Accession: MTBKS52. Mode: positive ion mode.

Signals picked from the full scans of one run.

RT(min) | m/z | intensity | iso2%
16.06 | 660.640 | 1.0e2 | -
16.07 | 622.617 | 1.4e2 | -
16.07 | 582.589 | 1.3e2 | -
16.10 | 636.635 | 1.3e2 | -
16.10 | 638.632 | 1.2e2 | -
16.10 | 616.578 | 1.1e2 | -
16.10 | 664.666 | 1.0e2 | -
16.11 | 608.603 | 1.5e2 | -
16.12 | 562.524 | 1.1e2 | -
16.13 | 566.559 | 1.7e2 | -
16.13 | 588.541 | 9.9e1 | -
16.15 | 592.577 | 1.7e2 | -
16.15 | 550.533 | 1.3e2 | -
16.16 | 568.566 | 1.3e2 | -
16.16 | 644.614 | 1.1e2 | -
16.17 | 632.608 | 1.2e2 | -
16.17 | 552.546 | 1.6e2 | -
16.17 | 582.587 | 1.3e2 | -
16.17 | 650.653 | 1.2e2 | -
16.17 | 336.326 | 1.0e2 | -
16.18 | 620.609 | 1.5e2 | -
16.18 | 660.641 | 1.1e2 | -
16.19 | 554.563 | 1.3e2 | -
16.19 | 576.544 | 1.3e2 | -
16.20 | 606.599 | 1.7e2 | -
16.20 | 648.639 | 1.0e2 | -
16.22 | 594.592 | 1.8e2 | -
16.22 | 564.544 | 1.4e2 | -
16.22 | 144.987 | 1.0e2 | -
16.23 | 554.556 | 1.3e2 | -
16.23 | 646.624 | 1.2e2 | -
16.23 | 610.622 | 1.1e2 | -
16.23 | 596.601 | 1.3e2 | -
16.24 | 634.625 | 1.4e2 | -
16.24 | 616.575 | 1.0e2 | -
16.25 | 604.573 | 1.4e2 | -
16.25 | 562.532 | 1.1e2 | -
16.26 | 580.570 | 1.5e2 | -
16.26 | 618.592 | 1.4e2 | -
16.27 | 616.587 | 1.1e2 | -
16.27 | 664.671 | 1.0e2 | -
16.28 | 576.538 | 1.1e2 | -
16.30 | 538.520 | 1.1e2 | -
16.31 | 538.531 | 1.3e2 | -
16.31 | 636.636 | 1.3e2 | -
16.31 | 524.511 | 1.1e2 | -
16.32 | 580.575 | 1.6e2 | -
16.33 | 602.556 | 9.9e1 | -
16.33 | 622.618 | 1.3e2 | -
16.34 | 634.619 | 1.3e2 | -
16.35 | 632.610 | 1.2e2 | -
16.35 | 550.532 | 1.1e2 | -
16.35 | 662.643 | 1.1e2 | -
16.35 | 610.617 | 1.1e2 | -
16.36 | 592.572 | 1.6e2 | -
16.36 | 622.628 | 1.3e2 | -
16.36 | 630.594 | 1.1e2 | -
16.37 | 646.623 | 1.3e2 | -
16.37 | 576.544 | 1.2e2 | -
16.38 | 604.581 | 1.3e2 | -
16.38 | 568.577 | 1.3e2 | -
16.38 | 648.639 | 1.1e2 | -
16.39 | 650.653 | 1.1e2 | -
16.39 | 619.579 | 1.1e2 | -
16.40 | 618.586 | 1.4e2 | -
16.42 | 624.634 | 9.9e1 | -
16.43 | 596.601 | 1.2e2 | -
16.43 | 650.645 | 1.0e2 | -
16.44 | 638.649 | 1.0e2 | -
16.44 | 562.531 | 1.0e2 | -
16.47 | 604.572 | 1.5e2 | -
16.48 | 144.986 | 1.0e2 | -
16.49 | 632.600 | 1.1e2 | -
16.50 | 610.181 | 2.2e3 | 41
16.50 | 101.069 | 1.4e2 | -
16.50 | 552.547 | 1.3e2 | -
16.50 | 615.146 | 2.5e2 | -
16.50 | 616.143 | 1.6e2 | -
16.51 | 646.611 | 1.1e2 | -
16.51 | 636.642 | 1.1e2 | -
16.52 | 624.199 | 4.6e2 | 45
16.52 | 620.610 | 1.4e2 | -
16.52 | 578.558 | 1.3e2 | -
16.52 | 617.145 | 1.2e2 | -
16.54 | 624.637 | 1.2e2 | -
16.54 | 564.551 | 1.2e2 | -
16.54 | 596.601 | 1.1e2 | -
16.58 | 101.071 | 1.6e2 | -
16.60 | 620.603 | 1.6e2 | -
16.61 | 646.616 | 1.1e2 | -
16.62 | 636.628 | 1.3e2 | -
16.64 | 634.614 | 1.1e2 | -
16.66 | 604.582 | 1.1e2 | -
16.66 | 413.261 | 1.8e3 | -
16.66 | 391.286 | 4.3e2 | -
16.66 | 803.547 | 2.7e2 | -
16.66 | 604.571 | 1.3e2 | -
16.66 | 590.556 | 1.3e2 | -
16.67 | 392.294 | 1.1e2 | -
16.67 | 562.525 | 1.0e2 | -
16.69 | 393.298 | 5.0e2 | -
16.69 | 624.632 | 1.0e2 | -
16.71 | 578.557 | 1.2e2 | -
16.72 | 552.531 | 1.1e2 | -
16.72 | 602.548 | 9.9e1 | -
16.73 | 650.648 | 1.1e2 | -
16.73 | 590.563 | 1.1e2 | -
16.75 | 648.629 | 1.4e2 | -
16.75 | 568.567 | 1.3e2 | -
16.76 | 564.545 | 1.2e2 | -
16.77 | 226.955 | 1.3e2 | -
16.77 | 632.599 | 1.2e2 | -
16.77 | 622.620 | 1.4e2 | -
16.77 | 610.617 | 1.2e2 | -
16.80 | 550.527 | 1.1e2 | -
16.80 | 576.543 | 1.1e2 | -
16.81 | 638.652 | 1.1e2 | -
16.81 | 602.557 | 9.9e1 | -
16.82 | 552.542 | 1.2e2 | -
16.83 | 536.166 | 4.5e2 | 36
16.83 | 541.116 | 1.8e2 | -
16.83 | 541.124 | 1.8e2 | -
16.83 | 636.632 | 1.4e2 | -
16.83 | 582.596 | 1.3e2 | -
16.83 | 604.570 | 1.3e2 | -
16.84 | 582.588 | 1.3e2 | -
16.84 | 550.537 | 1.1e2 | -
16.85 | 622.614 | 1.4e2 | -
16.85 | 538.528 | 1.1e2 | -
16.85 | 607.588 | 1.0e2 | -
16.86 | 592.577 | 1.5e2 | -
16.87 | 101.071 | 1.5e2 | -
16.87 | 646.626 | 1.2e2 | -
16.87 | 548.510 | 9.9e1 | -
16.88 | 393.298 | 3.7e2 | -
16.88 | 606.594 | 1.5e2 | -
16.88 | 618.583 | 1.3e2 | -
16.88 | 648.641 | 1.2e2 | -
16.89 | 634.626 | 1.5e2 | -
16.90 | 562.524 | 1.3e2 | -
16.92 | 620.600 | 1.5e2 | -
16.93 | 568.567 | 1.1e2 | -
16.94 | 582.584 | 1.1e2 | -
16.94 | 662.649 | 1.0e2 | -
16.95 | 604.577 | 1.3e2 | -
16.95 | 621.602 | 9.8e1 | -
16.96 | 393.303 | 1.1e2 | -
16.98 | 413.268 | 1.6e2 | -
16.98 | 652.662 | 1.0e2 | -
16.99 | 338.310 | 3.5e3 | -
16.99 | 339.336 | 1.8e3 | -
16.99 | 250.178 | 5.4e2 | -
16.99 | 321.315 | 3.5e2 | -
16.99 | 675.667 | 3.4e2 | -
16.99 | 340.351 | 2.6e2 | -
17.00 | 677.675 | 9.9e1 | -
17.01 | 312.326 | 1.3e2 | -
17.03 | 662.654 | 1.6e2 | -
17.03 | 158.970 | 1.1e2 | -
17.04 | 592.572 | 1.9e2 | -
17.04 | 580.574 | 1.9e2 | -
17.04 | 566.558 | 1.7e2 | -
17.04 | 664.662 | 1.5e2 | -
17.04 | 538.523 | 1.3e2 | -
17.04 | 595.581 | 1.3e2 | -
17.04 | 630.587 | 1.3e2 | -
17.04 | 661.628 | 1.1e2 | -
17.04 | 690.685 | 1.0e2 | -
17.05 | 226.957 | 1.9e2 | -
17.05 | 648.634 | 1.8e2 | -
17.05 | 596.600 | 1.7e2 | -
17.05 | 616.571 | 1.4e2 | -
17.05 | 591.561 | 1.1e2 | -
17.05 | 577.544 | 1.1e2 | -
17.05 | 656.601 | 9.9e1 | -
17.05 | 608.604 | 2.1e2 | -
17.05 | 620.609 | 2.0e2 | -
17.05 | 609.600 | 1.4e2 | -
17.05 | 633.603 | 1.3e2 | -
17.05 | 652.649 | 1.3e2 | -
17.05 | 574.524 | 1.0e2 | -
17.06 | 632.606 | 1.7e2 | -
17.06 | 659.614 | 9.9e1 | -
17.07 | 594.589 | 2.2e2 | -
17.07 | 636.632 | 2.0e2 | -
17.07 | 650.642 | 1.6e2 | -
17.07 | 591.552 | 1.1e2 | -
17.07 | 642.587 | 1.0e2 | -
17.08 | 638.645 | 1.3e2 | -
17.08 | 538.534 | 1.2e2 | -
17.08 | 548.516 | 1.2e2 | -
17.09 | 580.569 | 1.9e2 | -
17.09 | 593.568 | 1.4e2 | -
17.09 | 567.553 | 1.2e2 | -
17.09 | 588.539 | 1.1e2 | -
17.10 | 634.619 | 2.0e2 | -
17.10 | 582.591 | 1.6e2 | -
17.10 | 644.602 | 1.4e2 | -
17.10 | 602.554 | 1.3e2 | -
17.10 | 595.590 | 1.2e2 | -
17.10 | 606.593 | 2.2e2 | -
17.10 | 646.621 | 1.7e2 | -
17.10 | 610.615 | 1.6e2 | -
17.10 | 568.572 | 1.6e2 | -
17.10 | 550.530 | 1.6e2 | -
17.10 | 650.655 | 1.6e2 | -
17.10 | 605.568 | 1.3e2 | -
17.10 | 614.551 | 1.1e2 | -
17.10 | 690.673 | 1.1e2 | -
17.12 | 604.575 | 1.8e2 | -
17.12 | 552.548 | 1.5e2 | -
17.13 | 622.619 | 2.1e2 | -
17.13 | 582.582 | 1.4e2 | -
17.13 | 658.621 | 1.2e2 | -
17.14 | 750.521 | 2.3e2 | -
17.15 | 708.512 | 3.1e2 | -
17.15 | 687.451 | 1.8e2 | -
17.15 | 430.916 | 1.6e2 | -
17.15 | 607.588 | 1.4e2 | -
17.15 | 524.511 | 1.2e2 | -
17.16 | 685.435 | 1.4e3 | -
17.16 | 742.497 | 6.2e2 | -
17.16 | 763.520 | 5.8e2 | -
17.16 | 764.531 | 5.3e2 | -
17.16 | 694.498 | 5.3e2 | -
17.16 | 663.456 | 4.8e2 | -
17.16 | 695.510 | 2.6e2 | -
17.16 | 630.592 | 1.5e2 | -
17.16 | 534.496 | 1.2e2 | -
17.16 | 750.530 | 2.8e2 | -
17.16 | 638.648 | 1.3e2 | -
17.16 | 609.600 | 1.3e2 | -
17.16 | 680.503 | 1.2e2 | -
17.16 | 654.623 | 1.1e2 | -
17.18 | 652.657 | 1.3e2 | -
17.18 | 631.590 | 1.1e2 | -
17.19 | 565.534 | 1.1e2 | -
17.20 | 658.615 | 1.3e2 | -
17.21 | 592.573 | 1.9e2 | -
17.21 | 596.596 | 1.7e2 | -
17.21 | 678.679 | 1.3e2 | -
17.21 | 593.568 | 1.2e2 | -
17.21 | 589.537 | 1.0e2 | -
17.21 | 685.201 | 3.0e2 | -
17.21 | 698.220 | 2.3e2 | 48
17.21 | 421.334 | 2.3e2 | -
17.21 | 689.162 | 1.4e2 | -
17.21 | 548.511 | 1.2e2 | -
17.22 | 686.199 | 2.2e2 | -
17.22 | 618.589 | 2.0e2 | -
17.22 | 580.575 | 1.9e2 | -
17.22 | 564.541 | 1.7e2 | -
17.22 | 674.642 | 1.3e2 | -
17.22 | 591.548 | 1.2e2 | -
17.22 | 574.529 | 1.0e2 | -
17.23 | 578.557 | 1.8e2 | -
17.23 | 1019.219 | 1.8e2 | -
17.23 | 568.572 | 1.5e2 | -
17.23 | 621.599 | 1.4e2 | -
17.23 | 605.574 | 1.2e2 | -
17.23 | 563.523 | 9.8e1 | -
17.24 | 622.613 | 1.9e2 | -
17.24 | 650.643 | 1.7e2 | -
17.24 | 676.670 | 1.4e2 | -
17.24 | 617.564 | 1.1e2 | -
17.24 | 629.565 | 1.0e2 | -
17.25 | 1013.312 | 1.2e2 | -
17.25 | 588.546 | 1.2e2 | -
17.25 | 614.549 | 1.1e2 | -
17.25 | 574.519 | 9.9e1 | -
17.25 | 628.571 | 9.9e1 | -
17.26 | 1003.251 | 5.8e2 | 86
17.26 | 999.298 | 2.1e2 | 53
17.26 | 608.603 | 2.1e2 | -
17.26 | 998.296 | 2.1e2 | -
17.26 | 596.607 | 1.7e2 | -
17.26 | 662.653 | 1.6e2 | -
17.26 | 554.563 | 1.3e2 | -
17.26 | 1013.291 | 1.1e2 | -
17.26 | 656.609 | 1.0e2 | -
17.27 | 1019.212 | 1.8e2 | 102
17.27 | 624.638 | 1.5e2 | -
17.27 | 550.527 | 1.4e2 | -
17.27 | 635.610 | 1.2e2 | -
17.27 | 690.674 | 1.2e2 | -
17.27 | 603.533 | 1.0e2 | -
17.28 | 624.624 | 1.5e2 | -
17.28 | 674.652 | 1.4e2 | -
17.28 | 678.668 | 1.2e2 | -
17.29 | 566.556 | 1.8e2 | -
17.29 | 673.622 | 9.9e1 | -
17.30 | 421.332 | 2.2e2 | -
17.30 | 646.619 | 1.8e2 | -
17.30 | 552.543 | 1.5e2 | -
17.30 | 540.539 | 1.3e2 | -
17.30 | 577.547 | 1.1e2 | -
17.31 | 620.606 | 2.1e2 | -
17.31 | 690.682 | 1.2e2 | -
17.32 | 536.515 | 1.2e2 | -
17.32 | 651.641 | 1.0e2 | -
17.32 | 644.604 | 1.3e2 | -
17.32 | 593.578 | 1.2e2 | -
17.33 | 652.660 | 1.2e2 | -
17.33 | 623.615 | 1.2e2 | -
17.33 | 526.529 | 1.1e2 | -
17.34 | 664.655 | 1.5e2 | -
17.34 | 602.559 | 1.3e2 | -
17.34 | 633.595 | 1.1e2 | -
17.34 | 581.576 | 1.1e2 | -
17.35 | 578.564 | 1.8e2 | -
17.35 | 676.656 | 1.5e2 | -
17.35 | 593.560 | 1.2e2 | -
17.35 | 595.579 | 1.1e2 | -
17.36 | 678.674 | 1.2e2 | -
17.37 | 614.554 | 1.0e2 | -
17.37 | 577.548 | 9.8e1 | -
17.38 | 637.631 | 1.2e2 | -
17.38 | 649.620 | 1.1e2 | -
17.38 | 603.548 | 1.1e2 | -
17.38 | 672.630 | 1.1e2 | -
17.38 | 647.626 | 1.1e2 | -
17.38 | 622.615 | 2.1e2 | -
17.38 | 581.569 | 1.0e2 | -
17.39 | 622.621 | 2.1e2 | -
17.39 | 618.583 | 1.7e2 | -
17.39 | 588.538 | 1.3e2 | -
17.40 | 624.629 | 1.4e2 | -
17.40 | 619.580 | 1.3e2 | -
17.40 | 548.518 | 1.2e2 | -
17.41 | 616.570 | 1.3e2 | -
17.41 | 577.535 | 1.0e2 | -
17.41 | 645.594 | 9.9e1 | -
17.42 | 562.535 | 1.2e2 | -
17.43 | 634.624 | 2.1e2 | -
17.43 | 604.575 | 1.8e2 | -
17.43 | 524.508 | 1.1e2 | -
17.43 | 582.584 | 1.5e2 | -
17.43 | 579.562 | 1.2e2 | -
17.43 | 603.555 | 1.2e2 | -
17.43 | 540.546 | 1.1e2 | -
17.43 | 637.637 | 1.1e2 | -
17.43 | 688.668 | 1.1e2 | -
17.44 | 638.646 | 1.4e2 | -
17.44 | 619.585 | 1.3e2 | -
17.44 | 635.615 | 1.3e2 | -
17.44 | 631.582 | 1.1e2 | -
17.45 | 662.641 | 1.6e2 | -
17.45 | 617.569 | 1.1e2 | -
17.46 | 632.605 | 1.9e2 | -
17.46 | 610.603 | 1.7e2 | -
17.46 | 624.627 | 1.6e2 | -
17.46 | 567.551 | 1.1e2 | -
17.46 | 589.537 | 1.1e2 | -
17.47 | 620.599 | 1.9e2 | -
17.47 | 617.562 | 1.1e2 | -
17.47 | 574.521 | 1.1e2 | -
17.47 | 704.680 | 1.0e2 | -
17.48 | 646.622 | 1.7e2 | -
17.48 | 591.550 | 1.2e2 | -
17.48 | 672.640 | 1.2e2 | -
17.48 | 581.574 | 1.1e2 | -
17.49 | 634.619 | 1.9e2 | -
17.49 | 664.669 | 1.5e2 | -
17.49 | 568.573 | 1.4e2 | -
17.49 | 633.599 | 1.2e2 | -
17.49 | 607.575 | 1.1e2 | -
17.49 | 594.588 | 2.0e2 | -
17.49 | 610.616 | 1.6e2 | -
17.49 | 690.668 | 1.2e2 | -
17.49 | 678.672 | 1.1e2 | -
17.50 | 650.652 | 1.8e2 | -
17.50 | 578.557 | 1.8e2 | -
17.50 | 554.554 | 1.6e2 | -
17.50 | 623.611 | 1.2e2 | -
17.51 | 596.599 | 1.8e2 | -
17.51 | 662.652 | 1.7e2 | -
17.51 | 660.635 | 1.6e2 | -
17.51 | 674.645 | 1.4e2 | -
17.51 | 562.526 | 1.3e2 | -
17.51 | 593.571 | 1.2e2 | -
17.51 | 658.619 | 1.2e2 | -
17.51 | 647.613 | 1.2e2 | -
17.52 | 620.606 | 1.9e2 | -
17.52 | 618.594 | 1.8e2 | -
17.52 | 564.538 | 1.5e2 | -
17.52 | 526.519 | 1.0e2 | -
17.53 | 582.592 | 1.4e2 | -
17.53 | 538.527 | 1.4e2 | -
17.53 | 560.509 | 1.2e2 | -
17.53 | 605.564 | 1.1e2 | -
17.53 | 686.644 | 1.0e2 | -
17.54 | 608.599 | 2.0e2 | -
17.54 | 580.576 | 1.8e2 | -
17.54 | 548.512 | 1.2e2 | -
17.54 | 630.587 | 1.4e2 | -
17.54 | 602.562 | 1.3e2 | -
17.54 | 635.619 | 1.1e2 | -
17.54 | 567.557 | 1.0e2 | -
17.54 | 657.601 | 9.9e1 | -
17.55 | 552.540 | 1.7e2 | -
